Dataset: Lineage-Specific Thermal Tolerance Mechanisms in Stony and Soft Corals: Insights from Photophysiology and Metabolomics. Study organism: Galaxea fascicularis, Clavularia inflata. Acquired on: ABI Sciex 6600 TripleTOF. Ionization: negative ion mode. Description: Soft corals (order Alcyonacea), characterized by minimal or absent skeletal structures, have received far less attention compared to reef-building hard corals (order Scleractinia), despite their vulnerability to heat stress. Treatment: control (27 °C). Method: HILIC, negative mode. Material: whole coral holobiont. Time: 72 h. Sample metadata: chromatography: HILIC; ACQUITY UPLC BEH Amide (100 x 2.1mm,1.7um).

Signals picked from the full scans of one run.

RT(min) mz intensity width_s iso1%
3.03 223.119 3.2e4 4 10
3.03 500.275 2.3e4 5 29
3.03 987.670 1.8e4 3 52
3.03 546.179 1.8e4 4 -
3.03 548.177 1.2e4 3 -
3.03 394.137 1.1e4 3 -
3.03 405.200 1.1e4 5 -
3.03 474.340 9.9e3 5 -
3.03 407.196 8.1e3 3 -
3.03 283.093 7.9e3 3 -
3.03 550.266 6.6e3 5 -
3.03 477.266 5.8e3 4 -
3.03 536.367 5.2e3 4 -
3.03 654.247 4.9e3 5 -
3.03 375.113 4.2e3 3 -
3.03 652.251 4.1e3 3 -
3.03 433.242 3.9e3 6 -
3.03 299.116 3.8e3 3 -
3.03 677.147 3.5e3 5 -
3.03 403.100 3.5e3 5 -
3.03 953.676 3.4e3 3 -
3.03 445.207 3.0e3 5 -
3.03 866.575 3.0e3 4 -
3.03 535.202 3.0e3 4 -
3.03 460.828 2.9e3 3 -
3.03 129.018 2.7e3 6 -
3.03 398.100 2.2e3 9 -
3.04 610.405 4.6e4 3 32
3.04 838.556 4.5e4 5 50
3.04 453.268 4.5e4 3 24
3.04 991.460 3.1e4 3 -
3.04 1017.487 2.4e4 3 66
3.04 989.460 2.4e4 3 -
3.04 494.236 2.3e4 5 29
3.04 899.584 2.0e4 3 -
3.04 252.062 1.1e4 4 -
3.04 572.377 1.1e4 5 -
3.04 489.246 8.9e3 3 -
3.04 925.644 8.1e3 3 67
3.04 576.325 7.5e3 3 -
3.04 460.279 7.2e3 3 -
3.04 985.656 7.2e3 3 -
3.04 192.957 7.1e3 4 -
3.04 931.519 6.7e3 3 54
3.04 243.016 5.8e3 3 -
3.04 510.206 5.1e3 3 -
3.04 443.213 5.1e3 3 -
3.04 176.980 5.0e3 4 -
3.04 254.064 4.4e3 5 -
3.04 409.081 4.4e3 4 -
3.04 643.325 4.2e3 4 -
3.04 796.543 3.5e3 6 -
3.04 240.027 3.2e3 3 -
3.04 463.225 3.2e3 7 -
3.04 226.070 3.1e3 5 -
3.04 311.054 3.1e3 3 -
3.04 364.139 3.0e3 3 -
3.04 449.251 3.0e3 8 -
3.04 447.257 2.6e3 3 -
3.05 626.343 2.8e4 3 32
3.05 157.061 1.1e4 3 -
3.05 130.050 9.5e3 3 -
3.05 836.539 7.4e3 5 -
3.05 824.575 7.2e3 6 46
3.05 570.224 6.9e3 3 -
3.05 457.263 6.4e3 2 -
3.05 575.315 4.3e3 5 -
3.05 429.196 3.5e3 4 -
3.05 295.076 3.2e3 5 -
3.06 518.276 4.3e4 3 34
3.06 594.268 3.4e4 3 29
3.06 578.290 2.3e4 2 47
3.06 434.896 1.7e4 5 26
3.06 895.550 1.1e4 3 -
3.06 581.360 9.3e3 3 -
3.06 917.626 7.8e3 3 -
3.06 534.249 7.3e3 2 -
3.06 405.122 5.4e3 3 -
3.06 218.092 5.3e3 3 -
3.06 458.263 5.1e3 3 -
3.06 399.217 2.9e3 3 -
3.07 369.142 4.6e4 4 17
3.07 396.161 3.6e4 3 -
3.07 945.662 1.9e4 4 52
3.07 931.611 1.8e4 4 49
3.07 240.097 6.8e3 3 -
3.07 565.358 3.9e3 3 -
3.08 333.167 3.8e4 4 17
3.08 71.014 2.9e4 3 -
3.08 724.384 9.1e3 3 48
3.08 399.259 8.7e3 10 -
3.08 434.264 5.9e3 5 -
3.08 664.375 5.8e3 3 -
3.08 447.197 5.5e3 7 -
3.09 655.515 3.9e4 3 46
3.09 229.002 2.6e4 3 -
3.09 213.024 1.7e4 3 -
3.09 1091.758 9.8e3 3 -
3.09 740.361 7.6e3 3 -
3.09 311.027 6.7e3 3 -
